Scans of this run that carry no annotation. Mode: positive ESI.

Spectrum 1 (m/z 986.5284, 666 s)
tall (40-100%)	782.561
medium (10-40%)	146.981,577.516,599.508,723.483,724.493,783.573,784.571
short (0-10%)	723.389,850.579

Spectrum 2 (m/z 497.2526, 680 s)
tall (40-100%)	158.964,226.949
medium (10-40%)	158.934,451.249,453.254
short (0-10%)	294.935,451.212,452.261,454.241,454.268

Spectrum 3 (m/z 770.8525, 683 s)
tall (40-100%)	226.953
medium (10-40%)	184.066,294.926,362.925
short (0-10%)	158.963,362.892,430.914,585.483,700.637,709.481

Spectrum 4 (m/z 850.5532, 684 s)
tall (40-100%)	146.982,723.486,782.571,783.570
medium (10-40%)	577.520,599.495,600.502,724.464,724.503,784.587

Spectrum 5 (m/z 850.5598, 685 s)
tall (40-100%)	146.982,599.501,723.501,782.576,783.570
medium (10-40%)	577.517,600.508,724.500,782.486,784.584

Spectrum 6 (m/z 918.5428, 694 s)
tall (40-100%)	146.981,226.952,723.494,782.567,783.571
medium (10-40%)	158.965,599.505,600.507,724.491,784.572

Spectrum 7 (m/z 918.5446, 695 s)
tall (40-100%)	146.982,782.563,783.568
medium (10-40%)	158.964,226.947,577.523,599.498,723.422,723.492,724.501

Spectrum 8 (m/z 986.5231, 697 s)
tall (40-100%)	782.569,783.579
medium (10-40%)	146.981,226.954,599.502,723.435,723.491,724.497,784.575
short (0-10%)	782.460

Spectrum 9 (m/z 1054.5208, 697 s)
tall (40-100%)	782.575,783.574
medium (10-40%)	146.981,226.922,226.955,362.926,723.470,723.502,724.476,724.514

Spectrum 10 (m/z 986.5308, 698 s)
tall (40-100%)	782.565,783.575
medium (10-40%)	146.982,226.949,577.508,599.497,723.498,724.500,782.450,784.562

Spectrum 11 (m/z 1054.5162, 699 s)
tall (40-100%)	782.572,783.571
medium (10-40%)	146.980,226.948,723.488,724.510,784.581
short (0-10%)	362.923,785.576,850.564

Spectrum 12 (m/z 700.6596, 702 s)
tall (40-100%)	226.950,700.663
medium (10-40%)	158.963
short (0-10%)	158.926,226.887,294.904,294.943,362.920,430.918,698.621

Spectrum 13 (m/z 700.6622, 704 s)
tall (40-100%)	226.954,700.652
medium (10-40%)	158.967
short (0-10%)	134.011,225.044,227.961,294.940,362.918,430.906,585.166

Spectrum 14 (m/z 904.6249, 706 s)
tall (40-100%)	226.950
medium (10-40%)	158.962,239.083,294.927,355.072,362.918,430.912
short (0-10%)	299.059,359.016,700.635

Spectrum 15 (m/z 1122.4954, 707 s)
tall (40-100%)	226.950,782.561,783.575
medium (10-40%)	146.977,599.492,723.468,784.564,850.568,851.546
short (0-10%)	566.877

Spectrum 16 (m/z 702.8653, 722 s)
tall (40-100%)	226.949
medium (10-40%)	158.964,700.612,700.653
short (0-10%)	134.999,184.075,227.953,294.938,362.908,430.907

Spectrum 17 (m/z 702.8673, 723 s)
tall (40-100%)	226.952
medium (10-40%)	158.965,227.951,700.648
short (0-10%)	184.069,226.870,294.935,362.875,362.929,700.548

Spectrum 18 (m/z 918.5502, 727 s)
tall (40-100%)	146.980,599.504,723.493,782.568
medium (10-40%)	577.519,600.509,724.511,783.573,784.572
short (0-10%)	226.952

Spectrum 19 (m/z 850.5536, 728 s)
tall (40-100%)	146.981,599.499,723.490,782.564
medium (10-40%)	577.516,600.503,724.497,783.575,784.573
short (0-10%)	578.518

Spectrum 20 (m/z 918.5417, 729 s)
tall (40-100%)	146.982,599.499,723.497,782.564,783.569
medium (10-40%)	577.527,578.523,600.504,724.498,784.563

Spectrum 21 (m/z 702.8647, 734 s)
tall (40-100%)	226.950
medium (10-40%)	158.964,184.074
short (0-10%)	227.955,294.936,362.925,430.916

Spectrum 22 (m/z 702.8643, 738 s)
tall (40-100%)	184.072,226.949
medium (10-40%)	158.964,362.924
short (0-10%)	125.003,146.982,185.077,200.954,227.951,430.917

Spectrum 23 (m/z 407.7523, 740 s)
tall (40-100%)	355.184
medium (10-40%)	135.001,163.013,184.072,189.003,264.273,335.160,337.177,353.155,356.194

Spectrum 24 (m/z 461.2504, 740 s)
tall (40-100%)	461.254
medium (10-40%)	184.063
short (0-10%)	120.954,194.997,264.262,363.278,443.154,445.251,459.231

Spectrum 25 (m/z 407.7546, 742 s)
tall (40-100%)	184.074,353.175,355.191
medium (10-40%)	125.002,163.013,335.166,337.179,354.189,355.148,356.197

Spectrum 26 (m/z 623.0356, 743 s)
tall (40-100%)	540.008,623.030
medium (10-40%)	331.954,393.969,415.967,455.987,475.992,477.985,558.017
short (0-10%)	351.967

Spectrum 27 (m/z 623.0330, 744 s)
tall (40-100%)	540.008,623.031
medium (10-40%)	393.968,413.976,415.973,455.979,475.993,477.992,541.004,558.018

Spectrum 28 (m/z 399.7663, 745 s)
tall (40-100%)	339.216,357.229
medium (10-40%)	133.970,163.016,181.028,184.075,311.298,321.200,331.213,340.225

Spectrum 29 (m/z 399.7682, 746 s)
tall (40-100%)	339.219
medium (10-40%)	133.968,151.982,163.016,184.074,321.203,331.208,340.219,357.224,358.228

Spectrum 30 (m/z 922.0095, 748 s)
tall (40-100%)	922.003
medium (10-40%)	301.137
short (0-10%)	158.956,235.911,302.116,542.969,682.789,789.925,789.962

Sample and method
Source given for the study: animalia
Acquired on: maXis
Preparation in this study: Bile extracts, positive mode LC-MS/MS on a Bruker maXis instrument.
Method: positive mode LC-MS/MS, maXis
Material: bile
Project: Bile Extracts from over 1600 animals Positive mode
